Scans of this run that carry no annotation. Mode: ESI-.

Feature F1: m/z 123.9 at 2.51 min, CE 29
m/z Int.
123.8 2141
104.6 1217
91.8 395
79.7 7363
61.7 10000

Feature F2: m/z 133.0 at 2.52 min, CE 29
m/z Int.
132.9 10000
114.8 514

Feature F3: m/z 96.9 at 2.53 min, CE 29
m/z Int.
96.7 10000
52.6 276

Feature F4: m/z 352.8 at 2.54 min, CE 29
m/z Int.
191.1 10000

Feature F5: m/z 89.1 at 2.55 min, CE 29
m/z Int.
88.9 10000
87.9 1339

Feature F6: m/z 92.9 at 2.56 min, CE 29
m/z Int.
92.9 10000
90.9 9
73.1 131

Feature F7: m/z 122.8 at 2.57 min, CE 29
m/z Int.
122.9 10000
104.9 397
104.0 169
102.0 68
93.7 245
93.1 105
80.1 366
77.7 241

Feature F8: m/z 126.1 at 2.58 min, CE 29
m/z Int.
125.9 10000
125.1 1689

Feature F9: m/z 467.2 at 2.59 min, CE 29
m/z Int.
410.2 1906
409.1 10000
257.0 457
242.0 518
240.9 7349

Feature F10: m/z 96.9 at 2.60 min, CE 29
m/z Int.
96.7 10000
52.7 340

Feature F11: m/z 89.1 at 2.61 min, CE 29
m/z Int.
88.8 10000
87.9 1545

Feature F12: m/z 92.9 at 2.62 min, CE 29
m/z Int.
92.8 10000
91.7 1247

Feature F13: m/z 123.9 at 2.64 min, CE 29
m/z Int.
123.8 3076
104.9 839
104.0 700
79.6 8848
61.7 10000

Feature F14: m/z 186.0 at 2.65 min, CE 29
m/z Int.
186.3 716
169.0 588
168.0 3999
167.0 10000
165.9 3284
165.0 701
156.9 439
154.9 623
154.0 913
148.9 1088
147.9 4778
147.0 3596
145.8 1373
142.0 699
140.9 3555
139.8 442
134.9 577
125.9 449
124.9 3237
123.8 3164
122.8 1254
121.6 1141
117.0 1213
115.8 848
111.7 301
110.7 544
92.8 991
91.7 1633
90.8 1571
89.9 419
87.9 329

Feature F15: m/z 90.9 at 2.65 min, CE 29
m/z Int.
90.8 10000
76.9 19

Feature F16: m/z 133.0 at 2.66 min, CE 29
m/z Int.
132.9 10000
114.9 664
88.9 90

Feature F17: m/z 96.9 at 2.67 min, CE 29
m/z Int.
96.6 10000
52.8 373

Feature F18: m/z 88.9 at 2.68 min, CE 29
m/z Int.
88.8 10000
87.8 1285

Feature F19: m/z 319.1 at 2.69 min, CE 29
m/z Int.
301.2 866
275.1 867
257.0 557
184.0 7397
183.1 1174
182.0 3438
137.8 10000

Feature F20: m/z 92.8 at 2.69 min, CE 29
m/z Int.
92.8 10000
91.7 1411

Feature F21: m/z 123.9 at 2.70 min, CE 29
m/z Int.
123.9 2837
104.9 908
79.7 6587
79.1 1292
61.7 10000

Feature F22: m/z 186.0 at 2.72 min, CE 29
m/z Int.
186.2 906
168.0 4500
167.0 10000
166.0 3684
165.3 571
154.8 766
153.8 792
148.9 1125
148.0 3953
147.0 3633
145.9 1447
143.0 464
141.9 313
140.8 4033
135.8 898
135.0 1089
133.9 422
124.7 4355
123.8 4324
122.9 2305
121.8 1212
121.1 485
117.0 616
115.9 2040
115.0 466
111.8 417
110.6 567
109.4 460
92.8 2120
91.7 2537
90.8 2032
89.8 576
88.9 369
87.7 345
86.7 374

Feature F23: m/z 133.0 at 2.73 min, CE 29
m/z Int.
132.9 10000
114.8 511

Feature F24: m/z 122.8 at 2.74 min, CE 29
m/z Int.
122.8 10000
104.8 443
103.7 585
78.6 224
77.8 293
59.8 339
58.8 627

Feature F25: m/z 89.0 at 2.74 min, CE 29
m/z Int.
88.8 10000
58.9 2

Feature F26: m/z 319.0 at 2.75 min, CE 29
m/z Int.
301.0 739
275.1 756
257.0 585
184.0 7524
183.0 1016
181.9 3857
137.9 10000

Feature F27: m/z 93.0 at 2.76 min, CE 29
m/z Int.
92.8 10000
89.9 13
73.0 21
59.9 12

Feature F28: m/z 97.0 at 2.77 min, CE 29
m/z Int.
96.8 10000
52.7 306

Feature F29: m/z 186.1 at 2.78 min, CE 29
m/z Int.
169.0 1431
168.0 4897
166.9 10000
165.9 4316
155.0 1025
154.0 588
149.0 1417
148.0 4688
146.9 4680
146.0 1021
142.9 870
141.9 646
141.0 4043
136.0 721
134.9 1027
133.8 421
129.0 313
124.9 5151
123.9 4351
122.8 2076
121.9 889
120.9 353
116.9 1184
115.9 1398
112.8 323
111.7 384
111.1 306
109.8 334
103.8 511
102.9 320
92.8 2162
91.8 1923
90.8 1823
90.0 866
88.9 720
88.0 471

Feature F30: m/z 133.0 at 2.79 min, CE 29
m/z Int.
132.9 10000
114.8 594
114.2 103
100.9 61
88.9 101

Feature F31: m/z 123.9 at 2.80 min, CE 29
m/z Int.
123.8 2859
105.9 328
104.9 942
79.5 7119
61.8 10000

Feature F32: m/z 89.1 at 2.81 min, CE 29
m/z Int.
77.0 10000

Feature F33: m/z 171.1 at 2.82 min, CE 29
m/z Int.
171.0 10000
156.9 72
154.0 1873
153.0 2201
151.9 293
144.1 72
141.9 86
141.0 147
127.9 146
127.0 1180
125.8 202
125.0 316

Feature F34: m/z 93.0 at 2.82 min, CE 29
m/z Int.
92.7 10000
90.0 9
72.9 21

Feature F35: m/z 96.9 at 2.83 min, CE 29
m/z Int.
96.7 10000
52.7 298

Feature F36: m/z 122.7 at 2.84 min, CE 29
m/z Int.
122.9 10000
104.9 255
104.0 614
77.7 344
59.6 478
58.6 217

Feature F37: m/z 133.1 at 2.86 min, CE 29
m/z Int.
132.8 10000
114.9 634
89.0 56
86.9 88

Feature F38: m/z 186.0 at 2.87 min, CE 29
m/z Int.
168.9 905
167.9 4502
166.9 10000
166.1 3992
165.1 396
157.0 346
155.9 401
155.0 750
154.0 699
148.9 719
148.0 3491
147.0 3149
145.8 1691
142.0 463
141.0 3154
140.0 786
136.0 706
134.8 1305
126.9 365
124.9 4009
123.8 4124
122.9 1530
121.9 1186
117.0 1204
115.8 2098
114.9 504
110.7 491
93.7 361
92.8 1470
91.8 1981
90.7 2065
89.8 510
88.7 395

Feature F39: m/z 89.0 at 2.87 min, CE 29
m/z Int.
88.8 10000
87.8 1414

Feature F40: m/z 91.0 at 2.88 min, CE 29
m/z Int.
90.8 10000
89.0 84
76.9 21
71.1 15

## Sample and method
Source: Nicotiana tabacum
Preparation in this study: Lyophilized leaf (6 mg) extracted in methanol with recovery standards on a MicroLab STAR system; split for LC and GC. LC-MS on Thermo LTQ in positive and negative ion modes.
Sample: method: LC-MS negative ion mode, Thermo LTQ; material: leaf; strain: White Burley
Dataset: M-CMV infected Nicotiana tabacum
